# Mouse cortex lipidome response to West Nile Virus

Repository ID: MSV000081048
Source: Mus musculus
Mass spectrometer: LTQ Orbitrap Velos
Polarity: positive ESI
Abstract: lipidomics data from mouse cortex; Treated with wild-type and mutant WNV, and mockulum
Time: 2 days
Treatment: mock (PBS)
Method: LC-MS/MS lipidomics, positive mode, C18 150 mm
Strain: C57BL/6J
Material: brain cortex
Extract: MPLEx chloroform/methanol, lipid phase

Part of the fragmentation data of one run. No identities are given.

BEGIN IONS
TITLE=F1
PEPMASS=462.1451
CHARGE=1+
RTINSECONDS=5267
136.9277 7
161.9488 8
177.9733 7
255.2340 6
256.1587 7
329.1435 7
330.1879 6
361.0246 10
376.9812 11
380.2257 6
388.3601 11
399.3787 8
402.2196 9
404.1516 11
433.4677 6
443.4698 35
444.3475 38
445.2004 100
END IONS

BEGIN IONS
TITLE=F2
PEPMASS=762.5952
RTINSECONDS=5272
184.0186 100
184.9514 7
186.1458 4
378.3412 5
385.4110 3
577.7069 22
621.5510 12
663.5714 17
677.3409 6
678.2234 3
702.2329 5
703.3688 4
704.1921 3
719.4764 4
726.7271 4
744.6826 18
745.6766 16
746.3745 3
END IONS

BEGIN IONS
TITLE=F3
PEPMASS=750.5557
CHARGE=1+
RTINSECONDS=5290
361.3264 24
364.3459 47
365.2609 48
386.2881 23
387.3696 20
390.2687 91
609.6714 100
651.5530 32
652.6532 64
665.0217 43
665.7605 24
689.6288 20
690.5732 36
705.7531 19
707.5859 58
731.7959 21
732.6238 58
733.7008 45
END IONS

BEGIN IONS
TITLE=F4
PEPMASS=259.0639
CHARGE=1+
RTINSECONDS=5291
108.8977 16
135.0236 7
141.1397 9
150.1385 4
157.0540 9
169.0217 11
173.0456 9
181.1670 11
185.1370 44
199.0300 25
200.2112 5
213.1662 20
217.0653 74
223.1608 12
231.2641 8
240.0684 9
241.2682 100
242.1269 17
END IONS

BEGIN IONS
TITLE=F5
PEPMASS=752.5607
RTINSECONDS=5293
361.2762 29
364.1608 37
389.2792 21
390.2181 11
391.3528 6
392.2591 100
548.2880 8
589.5469 6
654.5490 9
667.3669 28
692.3992 30
693.5391 9
707.7672 7
708.5728 14
709.4989 50
733.6216 9
734.3625 40
735.4348 33
END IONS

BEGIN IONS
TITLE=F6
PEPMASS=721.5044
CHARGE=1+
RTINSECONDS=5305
184.0278 17
419.3987 16
437.3168 20
533.5395 35
539.2141 16
547.4226 16
549.3338 15
571.1968 14
580.5986 15
595.4852 13
623.6355 16
636.4901 16
639.2140 18
647.7168 39
661.5660 100
685.1110 17
702.8727 30
703.5908 79
END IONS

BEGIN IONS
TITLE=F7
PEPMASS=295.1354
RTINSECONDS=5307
123.0785 9
137.0064 4
183.1269 4
197.1743 5
207.1554 18
211.0686 5
213.1828 4
221.1867 5
235.1852 20
236.2366 8
237.1286 19
239.2871 6
249.2030 6
251.2859 5
253.1777 7
259.2800 6
263.1393 6
277.1813 100
END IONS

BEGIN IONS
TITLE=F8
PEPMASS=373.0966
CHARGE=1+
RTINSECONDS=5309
111.0440 4
138.9927 5
187.0958 4
228.9008 23
229.9044 5
256.9492 29
273.9754 100
274.9594 21
283.2631 8
284.2673 4
285.0082 7
286.0107 5
287.0060 30
291.9865 4
297.9755 17
301.0594 4
315.0016 18
316.0119 5
END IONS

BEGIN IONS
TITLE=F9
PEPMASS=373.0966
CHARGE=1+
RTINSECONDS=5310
182.0388 10
210.9647 8
218.0591 13
251.2621 18
258.1337 17
273.2119 12
283.2820 40
288.2289 2
290.9842 16
299.2649 22
301.2515 13
313.1576 12
315.1021 100
331.1787 4
355.2363 25
356.1215 12
357.1995 29
END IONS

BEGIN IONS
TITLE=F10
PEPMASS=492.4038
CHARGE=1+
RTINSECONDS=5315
270.2902 18
386.3083 5
403.3461 5
404.2116 4
407.2037 22
408.0003 5
410.3582 8
429.1742 5
432.2694 18
433.7812 6
434.8566 8
447.3282 100
450.4149 7
456.2169 9
457.3044 13
474.3914 40
475.3712 21
482.9329 5
END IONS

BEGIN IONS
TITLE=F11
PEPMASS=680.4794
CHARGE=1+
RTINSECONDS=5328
405.4933 30
413.3320 24
496.4273 21
575.5181 21
578.0787 20
591.6581 28
592.5100 26
595.1858 40
598.1292 28
608.5111 29
610.1381 32
618.6218 21
620.3953 100
638.4247 35
644.6906 40
653.1204 22
662.3770 87
663.3526 33
END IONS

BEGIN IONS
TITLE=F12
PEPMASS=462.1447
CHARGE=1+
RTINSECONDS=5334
177.9540 17
197.1732 3
255.0279 5
262.2160 4
290.0598 6
301.9973 5
377.1130 21
388.3791 4
390.1802 4
401.6604 4
402.2891 4
403.3410 5
404.2386 5
419.0010 5
426.3470 7
429.4078 5
443.4733 8
444.9873 100
END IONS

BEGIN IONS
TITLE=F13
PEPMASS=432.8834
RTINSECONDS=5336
208.9682 5
210.9388 10
268.9465 4
318.9987 14
320.8670 100
322.9500 75
373.3640 3
414.3578 3
415.3388 7
END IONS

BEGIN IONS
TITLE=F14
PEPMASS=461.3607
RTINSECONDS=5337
141.1830 6
155.1726 13
195.0919 6
255.1599 10
289.2564 20
303.1118 6
307.2080 7
321.2347 5
329.1758 9
347.3348 5
387.1678 6
401.3274 12
403.2541 5
417.2562 10
434.1540 5
443.3439 34
444.3927 10
461.3577 100
END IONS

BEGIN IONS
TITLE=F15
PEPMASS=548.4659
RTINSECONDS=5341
264.2408 52
305.1060 18
306.1512 12
309.2430 9
341.4088 11
462.8420 14
471.2535 10
474.4408 8
475.4541 57
488.2543 18
489.2338 14
504.1635 11
518.9713 9
529.8976 10
530.6019 100
531.5208 75
539.8754 34
540.5112 14
END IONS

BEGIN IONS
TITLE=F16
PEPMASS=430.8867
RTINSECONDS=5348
208.8675 13
210.9422 7
311.2914 9
318.8730 59
320.9129 100
341.0212 2
342.0768 2
342.9725 6
371.3087 2
412.9521 6
END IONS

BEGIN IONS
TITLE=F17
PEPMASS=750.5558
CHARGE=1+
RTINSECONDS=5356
361.3076 19
366.2871 19
386.1747 17
387.1903 17
390.3641 86
609.6266 55
617.5856 16
662.4574 31
665.3243 43
668.5416 21
675.9374 15
689.7491 24
690.5518 21
692.3046 29
707.6411 100
714.4938 18
732.6887 49
733.5518 31
END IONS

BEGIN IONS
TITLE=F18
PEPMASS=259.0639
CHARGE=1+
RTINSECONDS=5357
90.0920 17
115.0176 23
132.1018 12
149.1958 24
155.1864 15
156.9803 12
177.1952 14
185.1262 14
187.0873 15
199.2341 23
201.1590 26
213.0729 50
216.0082 25
217.0712 100
217.9194 13
240.2834 49
241.1172 87
242.0521 25
END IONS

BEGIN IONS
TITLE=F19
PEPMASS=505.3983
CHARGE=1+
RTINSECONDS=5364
269.2317 7
337.3806 8
372.1859 7
391.2549 11
417.1982 25
420.2881 19
421.1305 11
431.2744 11
444.3920 7
445.2832 27
446.2263 10
447.3078 21
461.3012 7
478.3795 8
486.9225 12
487.5684 100
488.3781 17
497.0210 9
END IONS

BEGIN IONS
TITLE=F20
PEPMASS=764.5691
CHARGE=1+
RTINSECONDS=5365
184.0345 7
579.5272 4
623.5414 100
679.2911 3
704.4663 3
706.0493 2
707.0878 6
746.4979 6
747.7877 3
END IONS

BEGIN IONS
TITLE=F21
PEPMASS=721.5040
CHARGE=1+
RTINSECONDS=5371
311.2445 15
369.3029 18
425.4754 21
533.4877 17
547.4526 22
580.6227 15
588.5464 13
589.6061 20
615.1733 18
623.5398 46
633.5342 15
636.1014 55
639.1609 19
661.5110 92
663.4369 38
677.2478 18
685.3699 24
703.1621 100
END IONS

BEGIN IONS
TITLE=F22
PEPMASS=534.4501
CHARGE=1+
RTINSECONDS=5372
307.0779 7
351.2735 6
402.3764 8
404.2808 7
434.3983 13
449.3000 19
452.2950 11
453.1087 11
472.6579 7
474.0397 29
475.1542 23
476.2292 17
488.3660 8
498.3005 7
503.2254 6
516.4236 80
517.4039 44
534.4562 100
END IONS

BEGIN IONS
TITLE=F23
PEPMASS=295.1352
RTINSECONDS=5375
167.1761 4
179.1981 8
181.1985 7
183.1622 3
193.1533 7
195.1161 4
207.1493 12
219.1170 4
221.1152 4
222.1519 3
235.1496 27
237.1769 18
239.2961 10
249.1880 17
259.2654 5
263.2281 4
277.1601 100
278.1843 11
END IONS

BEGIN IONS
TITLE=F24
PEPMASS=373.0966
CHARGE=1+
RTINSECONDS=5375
104.9923 5
111.0437 4
187.0959 5
228.9005 24
229.9060 6
256.9488 26
273.9751 100
274.9594 17
283.2629 11
284.2673 3
285.0086 13
286.0088 6
287.0059 44
297.9753 20
301.0583 4
315.0016 25
316.0136 4
357.0670 8
END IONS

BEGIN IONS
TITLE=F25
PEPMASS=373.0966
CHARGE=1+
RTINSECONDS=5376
183.2169 7
187.0560 38
190.0233 12
205.2619 7
227.0660 20
243.0737 11
283.3257 100
285.1985 10
290.0314 11
299.2903 13
313.2893 47
313.9250 10
315.0478 28
327.2148 32
345.2148 7
355.4064 21
356.3251 13
357.0450 8
END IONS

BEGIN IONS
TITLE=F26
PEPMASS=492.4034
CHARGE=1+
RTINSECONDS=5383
270.2343 8
289.1402 4
301.2204 4
390.0585 4
392.0348 6
404.2176 8
407.1644 15
410.1818 17
411.2339 5
419.7202 4
432.0905 27
432.9537 5
434.4142 9
446.4195 7
447.4110 100
456.3474 10
474.3745 35
475.3988 11
END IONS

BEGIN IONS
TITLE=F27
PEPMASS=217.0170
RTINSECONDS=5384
115.0345 10
147.0051 15
155.0889 36
157.0576 100
161.0738 2
173.0837 17
175.1412 24
176.0773 4
181.1057 5
185.0934 8
189.0705 23
199.1055 62
200.1908 26
END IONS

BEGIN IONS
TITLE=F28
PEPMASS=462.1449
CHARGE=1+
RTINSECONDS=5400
161.9747 10
177.9676 24
289.1234 8
348.2649 8
373.2160 9
377.1864 20
380.1205 9
388.2212 10
389.3890 11
399.4120 8
402.0847 13
404.0364 14
415.9485 11
434.9864 10
443.4101 47
444.2142 31
445.1255 100
457.0071 8
END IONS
